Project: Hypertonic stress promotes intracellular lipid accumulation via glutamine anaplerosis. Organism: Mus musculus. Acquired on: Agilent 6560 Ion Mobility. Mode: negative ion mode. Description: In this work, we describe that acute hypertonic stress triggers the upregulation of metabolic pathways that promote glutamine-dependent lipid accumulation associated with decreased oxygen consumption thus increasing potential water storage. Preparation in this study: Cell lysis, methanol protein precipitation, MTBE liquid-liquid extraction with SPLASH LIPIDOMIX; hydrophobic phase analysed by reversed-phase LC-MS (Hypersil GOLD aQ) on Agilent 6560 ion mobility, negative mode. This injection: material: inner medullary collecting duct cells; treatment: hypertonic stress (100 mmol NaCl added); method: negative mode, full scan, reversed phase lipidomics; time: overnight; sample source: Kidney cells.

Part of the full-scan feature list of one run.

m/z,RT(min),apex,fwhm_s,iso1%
717.0421,17.53,1.4e4,453,-
294.9977,17.53,1.4e4,29,-
783.0464,17.53,1.4e4,440,-
266.9879,17.53,1.3e4,25,-
973.0608,17.53,1.1e4,431,-
1085.0723,17.53,9.4e3,379,-
1157.0796,17.53,8.9e3,321,-
1203.0849,17.53,8.3e3,15,-
894.9435,17.54,2.3e4,103,-
701.0385,17.54,1.5e4,446,-
557.0277,17.54,1.5e4,344,-
1029.0647,17.54,1.1e4,426,-
305.0204,17.54,1.1e4,7,-
1093.0709,17.54,9.5e3,365,-
233.0042,17.54,9.3e3,44,-
1111.0735,17.54,9.0e3,384,-
683.0375,17.56,1.5e4,451,-
260.9994,17.56,1.1e4,28,-
580.9674,17.56,1.1e4,7,-
1121.0734,17.56,9.0e3,365,-
1143.0777,17.56,9.0e3,256,-
1147.0745,17.56,8.6e3,366,-
1187.0818,17.56,8.0e3,77,-
848.6739,17.58,2.1e4,43,55
230.9877,17.58,1.8e4,32,-
643.0346,17.58,1.7e4,448,-
481.0060,17.58,1.6e4,21,-
659.0351,17.58,1.5e4,447,-
411.0132,17.58,1.5e4,307,-
697.0393,17.58,1.5e4,451,-
589.0308,17.58,1.4e4,446,-
713.0384,17.58,1.4e4,448,-
817.0502,17.58,1.3e4,450,-
699.0392,17.58,1.3e4,450,-
935.0591,17.58,1.2e4,446,-
925.0587,17.58,1.2e4,443,-
315.0039,17.58,1.1e4,18,-
1073.0682,17.58,1.1e4,397,-
994.9366,17.58,1.0e4,23,-
1061.0670,17.58,1.0e4,388,-
1137.0754,17.58,8.6e3,351,-
185.0815,17.58,8.2e3,5,-
629.0323,17.59,1.6e4,450,-
627.0318,17.59,1.6e4,447,-
645.0314,17.59,1.5e4,327,-
631.0250,17.59,1.3e4,47,-
857.0523,17.59,1.3e4,427,-
843.0516,17.59,1.3e4,452,-
1107.0718,17.59,8.9e3,377,-
712.4873,17.61,1.2e4,14,-
959.0612,17.61,1.1e4,441,-
995.0634,17.61,1.1e4,442,-
1109.0734,17.61,9.2e3,356,-
1161.0766,17.61,8.8e3,41,-
1155.0786,17.61,8.5e3,72,-
1201.0836,17.61,7.9e3,10,-
1177.0770,17.61,7.8e3,38,-
1447.9604,17.63,1.7e4,25,83
635.0340,17.63,1.4e4,454,-
769.0454,17.63,1.4e4,449,-
865.0536,17.63,1.3e4,456,-
927.0593,17.63,1.2e4,439,-
993.0639,17.63,1.1e4,431,-
630.9632,17.63,9.2e3,9,-
1165.0781,17.63,8.7e3,23,-
459.2290,17.63,7.7e3,13,-
1421.9444,17.64,2.4e4,24,90
539.0252,17.64,1.4e4,450,-
245.0024,17.64,1.3e4,24,-
1033.0649,17.64,1.0e4,397,-
1113.0743,17.64,9.8e3,378,-
1145.0751,17.64,9.2e3,379,-
1127.0744,17.64,9.0e3,89,-
1159.0781,17.64,8.8e3,384,-
1151.0771,17.64,8.4e3,30,-
451.0165,17.66,1.6e4,155,-
601.0299,17.66,1.6e4,447,-
699.4791,17.66,1.4e4,27,89
1144.9274,17.66,1.3e4,151,-
895.0550,17.66,1.3e4,448,-
859.0524,17.66,1.2e4,428,-
893.0559,17.66,1.2e4,456,-
941.0599,17.66,1.1e4,448,-
1015.0636,17.66,1.1e4,402,-
251.0024,17.66,1.0e4,28,-
243.0043,17.66,1.0e4,12,-
1051.0680,17.66,1.0e4,392,-
1153.0774,17.66,8.4e3,361,-
1229.0867,17.66,7.7e3,4,-
242.9876,17.68,1.5e4,12,-
685.0390,17.68,1.5e4,450,-
457.0168,17.68,1.5e4,160,-
917.0576,17.68,1.2e4,452,-
945.0589,17.68,1.1e4,442,-
241.0030,17.68,1.1e4,12,-
1083.0715,17.68,9.5e3,335,-
611.0315,17.69,1.7e4,445,-
445.0149,17.69,1.7e4,342,-
495.0188,17.69,1.6e4,448,-
511.0235,17.69,1.5e4,446,-
